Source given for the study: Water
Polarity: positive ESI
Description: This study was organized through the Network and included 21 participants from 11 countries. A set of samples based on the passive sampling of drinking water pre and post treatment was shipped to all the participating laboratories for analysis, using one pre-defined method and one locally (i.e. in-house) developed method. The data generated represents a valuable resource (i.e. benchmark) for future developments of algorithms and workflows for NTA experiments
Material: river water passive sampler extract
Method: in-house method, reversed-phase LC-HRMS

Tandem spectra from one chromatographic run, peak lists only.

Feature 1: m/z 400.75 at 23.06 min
107.0849/82
109.0639/49
109.0976/64
109.1006/57
119.0837/100
121.1007/75
121.1038/49
133.0976/67
133.1008/53
135.0793/58
137.0953/51
145.0957/71
147.0793/49
149.0918/57
149.0952/70
157.0990/63
159.1114/51
159.1167/82
161.0938/59
161.0974/55
171.1147/58
173.0946/50
173.1316/56
197.1300/67
199.1080/53
203.1057/57
286.0244/57
377.2116/57
381.2030/56
381.2085/53
383.1956/54
383.2121/52
387.2130/53
389.1852/59
389.1935/55
399.2195/52

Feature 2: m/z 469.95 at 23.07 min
109.0976/69
133.0992/72
145.0974/67
145.1008/87
433.2332/58
435.2459/61
437.2105/60
437.2604/67
439.2030/94
439.2413/61
439.2501/59
441.2237/76
441.2384/65
443.2105/63
445.2019/80
447.2066/65
447.2333/62
447.2481/100
449.2634/69
451.2325/63
451.2474/83
451.2623/71
453.2208/65
453.2417/61
453.2477/58
455.2045/67
455.2105/94
455.2285/62
455.2345/74
455.2404/60
457.2106/69
457.2166/73
457.2286/60
459.2361/61
463.2431/62
465.2365/60

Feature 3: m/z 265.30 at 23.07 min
81.0685/49
93.0687/46
105.0664/84
107.0849/55
115.0510/41
117.0670/53
119.0837/100
121.0620/43
121.1007/40
129.0649/54
129.0681/64
131.0807/50
131.0840/59
133.0976/51
133.1008/53
142.0744/42
143.0836/76
143.0886/50
145.0974/70
145.1008/67
145.1041/43
147.0793/52
147.1133/40
155.0819/49
155.0854/41
157.0972/74
157.1007/68
159.1149/63
169.0969/58
169.1006/44
171.1147/77
173.0946/51
173.1316/41
183.1154/53
185.1290/44
257.1469/40

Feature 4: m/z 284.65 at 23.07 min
55.0532/38
67.0537/42
69.0678/39
91.0536/45
93.0687/46
95.0840/39
105.0678/100
105.0707/55
107.0834/50
107.0863/51
109.0624/46
119.0822/81
119.0853/69
121.0991/43
131.0840/50
133.0976/64
133.1025/45
135.0793/47
143.0819/65
143.0869/38
145.0957/55
145.0991/61
145.1024/45
147.0776/47
157.0990/70
159.0795/46
159.1131/71
159.1167/47
161.0938/38
161.1312/39
171.1129/49
171.1184/46
183.1154/54
189.1254/42
199.1476/40
225.1265/44

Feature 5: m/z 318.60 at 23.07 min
81.0673/39
95.0840/65
105.0693/77
107.0805/45
107.0834/73
109.1005/39
119.0807/65
119.0853/100
121.0636/44
121.0976/52
121.1007/59
123.0769/45
131.0807/57
131.0840/52
133.1008/67
143.0869/50
145.0991/71
147.1150/40
157.0972/62
157.1007/61
159.0777/42
159.1149/62
161.0956/47
171.1111/39
171.1166/54
173.1297/41
175.1119/39
183.1135/49
195.1128/48
197.1300/40
209.1300/55
213.1261/41
313.1751/40
315.1608/40
315.1932/73
315.2007/60

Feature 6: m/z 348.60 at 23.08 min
81.0673/49
81.0698/54
95.0840/77
105.0649/52
105.0693/67
107.0849/83
109.0639/50
109.0991/80
119.0822/83
121.0620/50
121.0976/56
121.1007/74
123.0800/53
131.0840/62
133.0992/76
135.0793/72
135.1152/50
143.0836/65
145.0991/86
149.0952/49
157.0990/100
159.1149/81
169.0969/51
171.1129/53
173.0928/59
173.0965/63
183.1154/70
185.1328/54
187.1113/51
195.1147/58
225.1265/50
329.1679/58
329.1730/73
329.1806/50
331.1883/57
337.1782/48

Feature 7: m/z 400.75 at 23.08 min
105.0664/46
107.0820/50
107.0863/65
109.0976/53
109.1005/52
119.0837/100
121.0991/61
123.0769/47
125.0943/47
131.0824/50
131.0856/57
133.0960/53
133.0992/70
135.0760/52
135.0809/46
145.0991/71
145.1058/49
157.0990/56
159.1149/60
161.0920/48
161.1277/49
163.1082/52
171.1166/65
173.0946/46
173.1260/49
175.1119/55
183.1173/52
185.1309/47
203.1077/47
211.1101/48
383.2231/51
385.2017/51
385.2072/51
387.2157/62
391.2290/48
393.2003/48

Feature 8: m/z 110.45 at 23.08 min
51.0216/21
53.0366/7
53.0387/6
53.9381/5
55.0522/12
55.9338/98
56.9410/17
56.9442/7
57.9337/79
58.0641/100
59.0719/29
59.9296/25
60.9863/6
62.9278/37
64.9257/9
65.0378/16
67.0526/14
67.9326/7
71.9285/40
72.9357/60
77.0371/43
78.0446/5
79.0524/18
80.0479/7
80.9712/7
80.9738/6
81.0673/8
81.9355/66
83.9350/6
89.9371/8
89.9411/6
91.0523/33
98.9599/9
103.0529/7
105.0678/15
105.0707/11

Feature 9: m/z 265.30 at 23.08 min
91.0523/56
95.0840/54
105.0678/92
105.0707/75
107.0834/66
117.0685/61
119.0853/100
121.0976/48
121.1007/50
129.0681/53
131.0824/77
131.0856/96
133.0944/47
133.0992/75
135.0777/48
142.0761/47
143.0819/80
143.0869/79
145.0974/80
145.1008/99
147.0793/54
155.0819/53
157.0990/98
159.0795/47
159.1131/67
159.1167/59
169.1006/79
171.1129/68
171.1166/57
173.1297/54
181.0997/59
183.1154/73
185.0946/53
185.1309/51
197.1300/51
211.1468/47

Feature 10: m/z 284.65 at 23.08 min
91.0523/50
93.0701/49
95.0840/65
105.0678/90
107.0834/97
107.0863/61
109.0624/49
109.1020/54
119.0837/100
121.0960/59
121.1007/73
129.0681/54
131.0824/66
131.0856/55
133.0992/100
135.0793/65
143.0802/58
143.0836/86
145.0974/80
145.1008/78
147.0810/61
151.0748/46
155.0819/62
157.1007/75
159.1149/66
161.0920/54
161.0938/54
169.0969/53
171.1129/50
171.1184/65
173.0965/54
175.1100/69
183.1135/56
185.1309/87
187.1094/47
199.1417/47

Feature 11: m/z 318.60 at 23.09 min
81.0673/45
105.0678/75
107.0820/78
107.0849/93
109.0991/62
117.0670/49
119.0822/88
119.0868/69
131.0824/61
133.0960/58
133.0992/65
135.0793/62
143.0836/56
145.0974/61
145.1008/92
147.0776/49
147.1133/52
157.0990/69
159.1131/59
159.1167/53
161.0938/49
169.0969/55
171.1111/69
171.1147/74
173.1316/52
183.1154/57
197.1300/63
197.1339/55
199.1119/50
201.1218/59
227.1447/46
311.1610/47
313.1776/63
313.1851/67
315.1608/51
315.1957/100

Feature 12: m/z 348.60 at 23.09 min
95.0826/52
105.0678/88
107.0834/88
109.0976/58
119.0822/100
121.0636/49
121.0991/85
131.0840/71
133.1008/83
135.0777/75
135.1135/54
135.1168/51
143.0852/50
145.0991/91
147.1150/73
149.0952/60
157.0955/73
157.0990/77
159.1131/97
159.1167/54
161.0938/63
161.0974/51
169.0988/50
171.1147/70
173.0983/64
173.1279/50
175.1082/53
175.1119/62
183.1135/49
185.1290/57
187.1132/49
189.1273/49
197.1300/49
209.1300/50
213.1220/49
331.1934/57
